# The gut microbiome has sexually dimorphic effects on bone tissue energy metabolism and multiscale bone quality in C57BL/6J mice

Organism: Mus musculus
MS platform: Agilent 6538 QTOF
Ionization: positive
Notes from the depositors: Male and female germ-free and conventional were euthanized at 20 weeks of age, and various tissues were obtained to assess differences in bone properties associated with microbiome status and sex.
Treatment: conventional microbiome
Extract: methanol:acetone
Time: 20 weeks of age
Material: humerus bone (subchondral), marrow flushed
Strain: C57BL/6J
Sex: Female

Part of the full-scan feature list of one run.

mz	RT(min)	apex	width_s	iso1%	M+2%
526.282	3.37	7.7e4	12	24	-
363.016	3.37	2.3e4	37	-	-
498.992	3.37	7.7e3	29	-	-
541.259	3.39	7.7e4	12	26	15
105.951	3.39	6.7e4	75	-	-
431.010	3.41	8.3e3	19	-	-
565.275	3.44	8.6e3	10	-	-
553.308	3.44	7.5e3	12	-	-
561.865	3.44	7.3e3	11	-	-
148.110	3.46	2.1e4	133	-	-
453.164	3.46	1.1e4	15	-	-
137.110	3.48	1.8e4	64	-	-
574.815	3.48	1.5e4	16	47	-
565.349	3.48	1.3e4	15	-	-
595.349	3.48	9.5e3	22	-	-
362.924	3.48	8.2e3	27	-	-
226.948	3.50	6.9e4	30	-	-
566.880	3.50	9.1e3	12	-	-
596.826	3.50	7.9e3	16	-	-
134.093	3.53	1.8e4	106	-	-
242.922	3.53	1.2e4	20	-	-
200.950	3.53	1.1e4	23	-	-
572.325	3.55	2.9e4	15	68	-
586.287	3.55	1.3e4	11	-	-
430.908	3.55	1.1e4	25	-	-
564.341	3.57	7.3e4	16	47	-
162.123	3.57	1.5e4	101	-	-
637.295	3.57	8.6e3	7	-	-
420.882	3.57	7.9e3	8	-	-
122.095	3.60	4.5e5	72	-	-
569.309	3.60	2.0e5	11	27	7
136.110	3.60	8.1e4	86	-	-
566.325	3.60	5.5e4	16	59	-
108.077	3.60	5.3e4	65	8	-
216.918	3.60	3.9e4	33	-	-
118.120	3.60	3.4e4	132	-	-
284.179	3.60	3.0e4	5	-	-
150.123	3.60	2.6e4	108	-	-
218.915	3.60	1.3e4	33	-	-
158.149	3.60	1.3e4	7	-	-
206.890	3.62	1.6e4	15	-	-
121.086	3.62	1.5e4	79	-	-
208.886	3.62	1.1e4	12	-	-
102.088	3.64	2.5e5	7	5	-
120.101	3.64	1.9e5	7	-	-
365.100	3.64	3.3e4	11	14	-
256.818	3.64	8.3e3	10	-	-
254.821	3.64	7.4e3	10	-	-
266.846	3.64	7.2e3	11	-	-
104.104	3.73	4.4e6	22	5	-
586.354	3.80	3.0e4	15	56	-
588.343	3.82	3.7e4	16	59	-
594.340	3.82	2.2e4	10	63	-
596.325	3.82	2.1e4	10	58	-
112.046	3.85	1.4e4	42	-	-
266.068	3.85	1.3e4	37	-	-
597.336	3.85	7.5e3	7	-	-
613.337	3.89	1.0e5	11	29	8
629.305	3.89	6.0e4	10	29	14
234.891	3.89	8.1e3	33	-	-
232.891	3.94	2.1e4	34	-	-
610.352	4.00	3.1e4	14	57	-
618.343	4.00	2.8e4	12	63	-
626.333	4.00	8.5e3	10	77	-
608.369	4.03	2.4e4	14	70	-
616.355	4.05	2.8e4	12	68	-
624.341	4.05	1.1e4	12	83	-
132.075	4.05	9.2e3	15	-	-
169.983	4.12	8.2e4	12	-	-
657.363	4.12	7.3e4	10	32	-
673.330	4.12	7.2e4	10	30	15
185.958	4.12	2.8e4	26	-	-
340.176	4.12	2.2e4	10	41	-
305.957	4.12	1.4e4	22	-	-
321.928	4.16	9.8e3	27	-	-
632.370	4.19	1.8e4	12	65	-
640.354	4.21	2.4e4	12	63	-
648.343	4.21	1.4e4	11	55	-
158.959	4.21	1.1e4	35	-	-
226.948	4.23	3.7e4	35	-	-
638.367	4.23	2.2e4	12	69	-
630.378	4.23	1.4e4	11	76	-
646.352	4.23	1.4e4	11	73	-
453.164	4.28	7.3e3	40	-	-
242.922	4.30	3.3e4	31	-	-
378.897	4.32	8.6e3	20	-	-
103.952	4.34	1.1e5	44	-	-
105.951	4.34	5.2e4	44	-	-
362.189	4.34	2.5e4	10	-	-
662.366	4.34	1.3e4	11	106	-
362.685	4.34	7.9e3	8	-	-
102.127	4.37	3.2e5	33	8	-
717.363	4.37	7.2e4	11	34	16
701.385	4.37	3.1e4	10	39	-
670.356	4.39	1.7e4	11	88	-
106.948	4.39	1.0e4	35	-	-
216.923	4.39	9.4e3	8	-	-
160.132	4.39	7.6e3	15	-	-
724.459	4.39	7.2e3	7	-	-
258.896	4.41	2.0e4	19	-	-
